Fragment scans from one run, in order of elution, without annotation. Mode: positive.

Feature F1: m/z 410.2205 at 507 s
392.236 (100), 393.371 (64), 309.256 (43), 336.255 (31), 327.188 (19), 365.326 (17), 391.284 (15), 308.214 (14), 337.205 (10), 378.319 (8), 369.120 (7), 351.659 (7), 310.224 (6), 350.221 (5), 335.084 (5), 256.209 (5), 221.180 (4), 382.275 (4), 273.247 (4), 287.281 (4), 270.112 (4), 332.296 (3), 338.256 (3), 290.109 (3), 232.166 (3), 281.225 (3), 395.442 (3), 326.315 (3), 348.277 (3), 291.229 (3), 155.065 (3), 361.241 (3), 194.017 (3), 374.206 (3), 352.438 (3), 209.120 (2)

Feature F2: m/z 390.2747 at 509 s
372.257 (100), 373.190 (50), 293.253 (44), 307.249 (39), 306.207 (37), 348.300 (21), 345.323 (19), 277.155 (15), 316.364 (14), 223.209 (12), 288.207 (12), 330.288 (11), 278.247 (11), 282.100 (10), 273.254 (9), 314.174 (9), 235.196 (8), 305.138 (8), 304.202 (7), 122.989 (7), 355.257 (7), 271.269 (7), 346.242 (7), 308.206 (6), 332.405 (6), 331.223 (6), 362.287 (6), 251.318 (6), 334.255 (5), 328.265 (5), 375.383 (5), 234.102 (5), 159.163 (5), 349.345 (5), 313.317 (4), 320.287 (4)

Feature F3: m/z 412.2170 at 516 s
395.389 (100), 394.348 (97), 393.411 (40), 328.281 (27), 329.353 (23), 367.358 (22), 337.312 (18), 327.167 (18), 338.283 (16), 377.061 (16), 403.235 (16), 366.344 (13), 352.271 (13), 351.281 (12), 311.312 (11), 235.125 (10), 309.286 (10), 299.177 (10), 335.280 (9), 195.985 (8), 330.372 (8), 297.204 (8), 353.238 (8), 243.225 (7), 295.223 (7), 310.168 (6), 370.737 (6), 326.293 (6), 250.261 (6), 354.368 (5), 383.436 (5), 175.201 (5), 380.281 (5), 293.147 (5), 225.137 (5), 211.110 (5)

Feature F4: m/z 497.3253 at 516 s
441.216 (100), 410.220 (73), 155.018 (19), 253.110 (19)

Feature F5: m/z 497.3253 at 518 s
479.321 (100), 410.370 (89), 439.492 (64), 480.579 (45), 441.460 (39), 235.061 (28), 451.400 (19), 385.243 (18), 343.212 (17), 424.345 (13), 453.132 (13), 311.340 (13), 306.271 (11), 434.750 (10), 303.972 (10), 409.339 (9), 481.585 (8), 361.348 (8), 323.324 (7), 137.153 (7), 452.268 (7), 336.976 (7), 281.350 (6), 461.390 (6), 209.068 (6), 412.345 (6), 269.956 (6), 169.111 (6), 380.846 (6), 471.439 (5), 366.368 (5), 411.258 (5), 288.157 (5), 293.345 (5), 339.175 (4), 379.366 (4)

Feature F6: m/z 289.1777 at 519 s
271.160 (100), 261.262 (25), 149.063 (19), 106.130 (19), 229.203 (18), 227.232 (14), 167.107 (11), 215.126 (10), 171.159 (10), 232.996 (10), 243.164 (8), 88.062 (8), 107.126 (6), 201.237 (6), 137.854 (5), 272.271 (5), 190.192 (4), 214.065 (4), 151.087 (3), 134.995 (3), 199.972 (3), 219.119 (3), 207.187 (3), 231.115 (3), 212.170 (3), 139.132 (3), 191.188 (3), 131.160 (2), 132.934 (2), 157.109 (2), 125.125 (2), 177.104 (2)

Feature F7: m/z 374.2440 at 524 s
356.387 (100), 357.232 (79), 311.305 (33), 316.112 (28), 123.040 (14), 344.360 (11), 339.354 (11), 360.432 (11), 127.006 (10), 365.164 (9), 330.270 (9), 160.077 (9), 290.261 (9), 171.151 (8), 358.227 (6), 314.346 (6), 345.154 (5), 227.195 (5), 332.055 (5), 258.185 (5), 99.117 (5), 176.168 (5), 181.208 (5), 289.216 (5), 107.943 (5), 297.271 (5), 157.042 (5), 294.253 (4), 300.364 (4), 199.130 (4), 177.158 (4), 304.324 (4), 210.974 (4), 365.792 (4), 209.228 (4), 239.132 (4)

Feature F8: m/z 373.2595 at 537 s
356.145 (100), 355.272 (44), 313.004 (13), 328.202 (10), 357.091 (9), 317.276 (8), 271.171 (6), 301.263 (5), 233.203 (5), 251.215 (5), 299.247 (5), 315.282 (4), 316.199 (4), 260.240 (4), 291.128 (4), 273.106 (3), 235.130 (3), 330.212 (3), 345.376 (3), 261.201 (3), 327.229 (3), 346.189 (3), 185.031 (3), 329.235 (3), 197.078 (3), 297.249 (2), 149.017 (2), 314.020 (2), 269.272 (2), 138.083 (2), 285.231 (2), 187.027 (2), 229.133 (2), 227.129 (2), 225.129 (2), 300.171 (2)

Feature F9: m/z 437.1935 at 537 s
437.193 (100), 210.185 (51), 392.282 (51), 140.107 (18), 227.212 (15), 336.190 (11), 98.984 (7), 303.117 (6), 318.180 (6), 128.953 (6), 391.282 (5), 407.028 (4), 97.065 (4), 343.309 (4)

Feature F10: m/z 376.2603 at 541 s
293.179 (100), 358.291 (96), 302.204 (54), 359.329 (15), 209.094 (12), 292.233 (7), 331.293 (6), 98.123 (5), 344.237 (5), 270.337 (4), 367.436 (3), 213.217 (3), 313.373 (3), 210.135 (3), 169.162 (3), 297.280 (3), 271.329 (2), 156.983 (2), 341.389 (2), 298.298 (2), 301.286 (2)

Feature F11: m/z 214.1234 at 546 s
157.990 (100), 197.168 (48), 178.121 (47), 85.049 (25), 99.038 (24), 172.184 (19), 138.101 (16), 156.177 (14), 186.167 (12), 168.128 (11), 71.997 (10), 179.191 (9), 133.116 (8), 111.141 (6), 102.078 (5)

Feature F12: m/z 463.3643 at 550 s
376.274 (100), 446.184 (35), 445.469 (17), 407.119 (15), 404.252 (7), 390.421 (7), 405.383 (7), 444.654 (6), 403.248 (5), 418.409 (5), 196.909 (4), 201.803 (3), 361.222 (3), 389.061 (3), 251.266 (3), 378.992 (3), 407.800 (3), 345.258 (3), 236.232 (3), 241.119 (3), 419.217 (3), 317.360 (2), 311.110 (2), 399.385 (2), 203.223 (2)

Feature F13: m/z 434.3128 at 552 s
416.290 (100), 350.244 (80), 376.259 (41), 210.185 (35), 227.211 (20), 249.159 (12), 98.984 (7), 372.921 (5), 121.969 (4), 104.116 (4)

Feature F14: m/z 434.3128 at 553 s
416.296 (100), 376.356 (15), 417.349 (11), 225.172 (7), 210.174 (5), 425.463 (5), 323.055 (4), 371.277 (4), 350.329 (3), 374.235 (3), 377.426 (2), 388.849 (2)

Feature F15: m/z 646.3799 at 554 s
601.471 (100), 529.306 (18), 401.311 (16), 201.187 (7), 628.447 (7), 629.380 (7), 506.183 (5), 329.206 (5), 583.504 (5), 418.385 (4), 383.325 (3), 563.989 (3), 534.311 (2), 588.682 (2)

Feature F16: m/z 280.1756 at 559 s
149.059 (100), 109.102 (68), 150.026 (65), 188.104 (65), 246.854 (62), 262.221 (61), 129.962 (59), 141.940 (58), 131.931 (57), 95.085 (57), 141.134 (56), 215.254 (55), 228.216 (55), 109.892 (55), 253.749 (54), 184.783 (54), 104.868 (50)

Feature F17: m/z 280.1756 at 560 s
145.016 (100), 263.217 (74), 88.957 (45), 151.030 (32), 207.068 (24), 262.175 (20), 206.120 (15), 205.064 (11), 232.218 (4), 234.208 (3), 244.227 (3), 220.163 (2), 150.020 (2)

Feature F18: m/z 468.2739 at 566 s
451.421 (100), 450.445 (43), 410.385 (35), 423.336 (27), 459.559 (20), 409.342 (18), 329.190 (14), 309.227 (14), 392.293 (13), 427.119 (12), 383.210 (11), 414.390 (11), 408.279 (11), 336.256 (8), 449.268 (8), 337.263 (8), 460.364 (7), 443.503 (7), 430.118 (6), 325.788 (6), 271.219 (5), 252.137 (5), 304.273 (5), 136.893 (5), 370.303 (5), 225.202 (5), 363.268 (5), 238.173 (5), 344.416 (4), 381.324 (4), 303.235 (4), 394.282 (4), 211.200 (4), 404.411 (4), 277.153 (4), 147.104 (4)

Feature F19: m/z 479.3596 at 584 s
392.254 (100), 402.240 (73), 308.197 (49), 374.244 (34), 102.128 (23), 103.131 (8), 332.195 (7), 469.703 (5), 306.877 (5), 305.680 (5), 213.752 (4), 465.465 (4), 348.673 (4), 189.149 (4), 153.044 (4), 344.335 (4)

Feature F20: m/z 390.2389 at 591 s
306.167 (100), 307.154 (15), 372.368 (11), 362.352 (8), 223.112 (7), 289.157 (6), 345.143 (3), 327.262 (3), 373.274 (2), 346.190 (2), 288.245 (2)

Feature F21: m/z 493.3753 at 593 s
392.239 (100), 476.340 (62), 102.044 (61), 475.436 (30), 448.368 (17), 433.470 (9), 484.846 (7), 417.226 (5), 415.309 (5), 253.274 (5), 374.367 (4), 419.231 (4), 462.842 (4), 466.163 (4), 278.236 (3), 183.037 (3), 411.097 (3), 380.196 (3), 408.223 (3), 294.198 (3), 207.923 (3), 440.238 (3), 424.988 (3), 381.247 (3), 327.183 (3), 406.119 (3), 447.425 (2), 245.233 (2), 304.183 (2), 465.557 (2), 435.292 (2)

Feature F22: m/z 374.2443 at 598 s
357.195 (100), 356.274 (97), 329.170 (81), 290.172 (62), 311.312 (31), 339.301 (30), 300.212 (29), 318.247 (27), 316.215 (25), 216.200 (24), 286.248 (21), 332.386 (21), 284.290 (19), 245.206 (18), 291.068 (16), 310.265 (15), 314.255 (15), 138.141 (15), 155.048 (14), 255.201 (13), 211.249 (13), 185.084 (13), 187.113 (12), 203.191 (12), 201.129 (12), 289.079 (12), 327.222 (12), 223.112 (12), 306.276 (11), 213.104 (11), 258.237 (11), 330.184 (10), 142.183 (10), 124.955 (10), 279.215 (10), 263.088 (9)

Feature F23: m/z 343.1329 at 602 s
223.089 (100), 104.963 (45), 240.237 (34), 221.058 (28), 325.226 (27), 283.172 (20), 297.272 (8), 243.179 (4), 241.234 (3), 269.178 (3), 139.128 (3), 205.136 (2)

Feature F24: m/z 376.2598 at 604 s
293.222 (100), 358.376 (97), 302.257 (64), 291.259 (49), 331.251 (40), 359.304 (30), 292.351 (25), 209.167 (16), 306.317 (16), 274.179 (15), 275.238 (13), 313.336 (10), 318.347 (9), 317.358 (9), 294.291 (8), 288.233 (7), 177.142 (7), 270.278 (7), 260.167 (7), 259.307 (6), 303.224 (6), 290.359 (5), 341.423 (5), 348.330 (5), 277.114 (5), 282.112 (5), 315.772 (5), 97.044 (5), 111.123 (4), 334.391 (4), 333.390 (4), 340.194 (3), 99.122 (3), 299.175 (3), 125.150 (3), 133.116 (3)

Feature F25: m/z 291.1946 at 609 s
273.291 (100), 151.072 (30), 207.154 (24), 163.148 (15), 233.118 (13), 168.911 (11), 123.029 (11), 175.083 (8), 255.260 (7), 234.136 (7), 235.054 (7), 206.231 (7), 153.129 (6), 229.132 (5), 249.294 (5), 149.142 (5), 221.270 (5), 282.946 (4), 217.131 (4), 274.187 (4), 137.071 (4), 259.111 (4), 205.111 (4), 109.061 (4), 272.235 (3), 263.178 (3), 203.137 (3), 177.141 (3), 158.999 (3), 201.252 (3), 246.260 (3), 190.149 (2), 169.987 (2), 196.166 (2), 135.086 (2)

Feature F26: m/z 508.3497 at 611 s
490.388 (100), 491.464 (71), 423.339 (63), 499.961 (50), 448.245 (40), 407.130 (39), 450.369 (38), 462.567 (37), 335.761 (35), 472.442 (34), 323.310 (26), 421.461 (23), 449.405 (23), 132.095 (22), 215.007 (21), 409.034 (21), 465.073 (20), 392.339 (20), 263.961 (19), 277.107 (19), 420.460 (19), 367.237 (19), 419.814 (19), 133.173 (18), 489.440 (16), 208.209 (16), 388.346 (14), 500.726 (13), 200.206 (13), 393.428 (12), 361.261 (12), 197.106 (12), 467.556 (12), 206.170 (12), 431.408 (12), 394.382 (11)

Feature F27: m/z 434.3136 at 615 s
350.243 (100), 266.187 (32), 376.260 (28), 308.197 (19), 98.984 (15), 102.127 (13), 274.030 (5), 332.211 (5)

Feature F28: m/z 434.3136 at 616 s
350.285 (100), 392.343 (18), 416.333 (16), 332.357 (15), 425.432 (14), 376.367 (13), 417.323 (12), 402.488 (10), 390.750 (8), 371.439 (5), 320.986 (5), 373.208 (5), 225.234 (4), 323.142 (4), 337.393 (4), 271.317 (4), 374.354 (4), 375.364 (4), 294.230 (4), 270.166 (4), 398.232 (4), 325.024 (3), 348.875 (3), 111.054 (3), 291.248 (3), 320.281 (3), 324.010 (3), 166.163 (3), 266.155 (3), 388.476 (3), 276.172 (3), 360.349 (3), 387.864 (2), 273.095 (2), 215.092 (2), 203.238 (2)

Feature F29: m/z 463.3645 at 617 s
376.288 (100), 446.144 (93), 445.377 (67), 454.747 (23), 403.227 (20), 405.139 (16), 428.438 (12), 422.192 (11), 426.319 (10), 293.260 (9), 353.379 (9), 295.344 (9), 279.137 (8), 378.364 (8), 400.413 (8), 351.204 (7), 359.267 (7), 391.269 (7), 339.175 (6), 138.103 (6), 418.921 (6), 267.070 (6), 421.282 (5), 381.177 (5), 344.045 (5), 362.179 (5), 429.710 (5), 404.063 (5), 407.223 (5), 326.271 (4), 345.965 (4), 317.273 (4), 431.451 (4), 387.371 (4), 416.360 (4), 284.248 (4)

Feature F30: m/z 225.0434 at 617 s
105.033 (100), 166.957 (80), 209.029 (26), 197.096 (11), 207.174 (8), 165.054 (7), 211.008 (7), 179.180 (6), 207.113 (6), 141.065 (5), 109.101 (4), 123.116 (4), 183.113 (4), 108.904 (4), 95.085 (4), 184.969 (3), 123.055 (3), 184.887 (3), 189.165 (3)

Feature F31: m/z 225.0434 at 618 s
207.118 (100), 105.038 (38), 208.966 (31), 179.203 (30), 189.112 (19), 137.098 (16), 211.009 (15), 165.131 (15), 151.051 (14), 167.116 (13), 94.957 (12), 163.140 (9), 147.010 (7), 123.078 (6), 109.089 (6), 92.963 (5), 183.150 (5), 169.160 (4), 149.187 (4), 68.997 (3), 166.105 (3), 70.994 (3), 97.074 (3), 141.053 (3), 168.172 (2), 197.117 (2), 118.951 (2), 121.036 (2), 182.003 (2), 123.963 (2)

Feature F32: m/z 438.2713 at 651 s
422.331 (100), 394.368 (34), 421.340 (23), 393.469 (6), 379.451 (4), 365.262 (2)

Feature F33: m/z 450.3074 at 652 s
392.317 (100), 432.289 (33), 405.396 (19), 377.276 (8), 433.335 (7), 388.395 (6), 408.361 (6), 390.341 (6), 418.434 (5), 283.156 (5), 157.117 (4), 376.261 (4), 404.715 (3), 422.269 (3), 306.282 (3), 415.375 (3), 290.066 (3), 329.348 (3), 386.318 (3), 442.364 (3), 323.183 (3), 186.099 (3), 311.049 (2), 202.157 (2), 319.327 (2), 313.118 (2), 303.182 (2), 401.428 (2), 182.070 (2)

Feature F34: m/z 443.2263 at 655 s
425.320 (100), 407.406 (32), 253.175 (25), 426.354 (22), 358.219 (21), 307.336 (18), 383.213 (16), 197.167 (16), 327.319 (16), 433.991 (15), 367.369 (15), 329.209 (15), 304.140 (15), 351.431 (14), 133.921 (13), 355.310 (13), 237.096 (13), 370.272 (12), 396.286 (11), 211.069 (10), 269.147 (10), 429.354 (10), 369.204 (10), 398.341 (10), 145.175 (10), 384.824 (9), 411.377 (9), 233.028 (9), 400.840 (9), 347.350 (9), 299.106 (9), 222.106 (9), 247.218 (8), 321.168 (8), 251.738 (8), 284.166 (8)

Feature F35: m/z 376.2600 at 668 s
358.352 (100), 306.298 (63), 293.153 (47), 302.259 (26), 330.333 (22), 359.317 (21), 292.202 (20), 331.306 (14), 294.230 (10), 320.141 (10), 207.175 (9), 341.258 (9), 270.166 (8), 198.080 (6), 260.261 (6), 274.275 (5), 316.259 (5), 204.253 (5), 332.298 (5), 155.117 (5), 183.049 (5), 123.143 (4), 125.086 (4), 287.242 (4), 295.268 (4), 215.176 (4), 349.245 (3), 227.181 (3), 193.223 (3), 141.085 (3), 149.035 (3), 357.413 (3), 313.259 (3), 303.162 (3), 340.040 (3), 140.110 (3)

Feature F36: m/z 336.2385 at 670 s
318.285 (100), 291.162 (89), 178.227 (11), 177.079 (9), 308.219 (7), 292.144 (7), 119.041 (7), 194.116 (7), 319.391 (6), 327.359 (5), 125.006 (5), 321.341 (5), 128.028 (5), 196.208 (4), 154.127 (4), 164.154 (4), 309.008 (3), 250.970 (2), 139.034 (2), 121.832 (2), 238.067 (2), 165.195 (2)

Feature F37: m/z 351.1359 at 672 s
333.218 (100), 185.177 (18), 334.360 (17), 138.071 (15), 291.267 (10), 293.312 (8), 138.983 (7), 229.092 (6), 295.115 (5), 309.322 (5), 307.303 (5), 231.169 (4), 279.252 (4), 297.188 (4), 243.179 (3), 175.170 (3), 235.211 (3), 315.332 (3), 189.113 (3), 124.854 (3), 121.097 (3), 207.153 (2), 225.167 (2)

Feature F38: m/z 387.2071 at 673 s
369.383 (100), 341.300 (78), 370.294 (67), 379.197 (52), 329.404 (40), 343.181 (40), 287.219 (38), 151.123 (33), 327.256 (31), 177.194 (22), 247.232 (22), 331.411 (19), 353.301 (17), 355.397 (16), 328.351 (15), 289.173 (15), 264.227 (15), 303.285 (14), 236.185 (14), 323.850 (13), 367.654 (13), 344.371 (13), 163.189 (13), 300.375 (11), 217.171 (11), 301.226 (10), 352.297 (10), 193.197 (10), 149.188 (10), 271.230 (9), 259.264 (9), 357.272 (9), 261.201 (9), 330.260 (8), 359.284 (8), 297.132 (7)

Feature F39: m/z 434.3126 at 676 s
102.077 (100), 416.267 (88), 376.373 (69), 417.401 (40), 321.280 (21), 389.315 (18), 370.683 (17), 425.397 (15), 374.396 (14), 121.133 (12), 294.271 (12), 403.467 (12), 411.681 (11), 350.301 (11), 322.315 (11), 318.301 (10), 375.221 (10), 123.102 (9), 393.395 (8), 210.249 (8), 399.406 (8), 150.978 (8), 280.312 (8), 323.045 (8), 371.369 (8), 305.853 (7), 188.048 (7), 179.165 (7), 387.377 (6), 388.382 (6), 291.046 (6), 282.017 (6), 391.421 (6), 325.017 (5), 287.155 (5), 221.140 (5)

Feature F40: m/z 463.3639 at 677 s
376.324 (100), 446.307 (76), 445.425 (64), 431.407 (15), 405.242 (15), 454.828 (14), 389.423 (11), 417.368 (9), 433.320 (8), 416.106 (7), 400.407 (7), 452.497 (6), 378.311 (6), 404.146 (6), 377.676 (6), 365.423 (6), 243.259 (6), 275.187 (5), 427.443 (5), 363.206 (5), 393.420 (4), 301.234 (4), 447.188 (4), 352.364 (4), 128.943 (4), 285.289 (4), 383.358 (4), 230.193 (4), 379.240 (4), 381.362 (4), 333.394 (4), 403.422 (4), 390.316 (3), 325.086 (3), 287.263 (3), 149.125 (3)

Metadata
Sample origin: Homo sapiens
MS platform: LTQ Orbitrap Velos
Study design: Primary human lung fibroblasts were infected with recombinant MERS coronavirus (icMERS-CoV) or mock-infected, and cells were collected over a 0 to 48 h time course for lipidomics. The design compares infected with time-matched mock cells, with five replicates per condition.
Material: primary lung fibroblasts
Treatment: icMERS-CoV infection
Method: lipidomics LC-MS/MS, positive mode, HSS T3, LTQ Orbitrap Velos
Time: 0 h
Data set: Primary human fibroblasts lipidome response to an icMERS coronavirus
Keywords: omics, lipidomics, MERS-CoV, CoronaMassKB
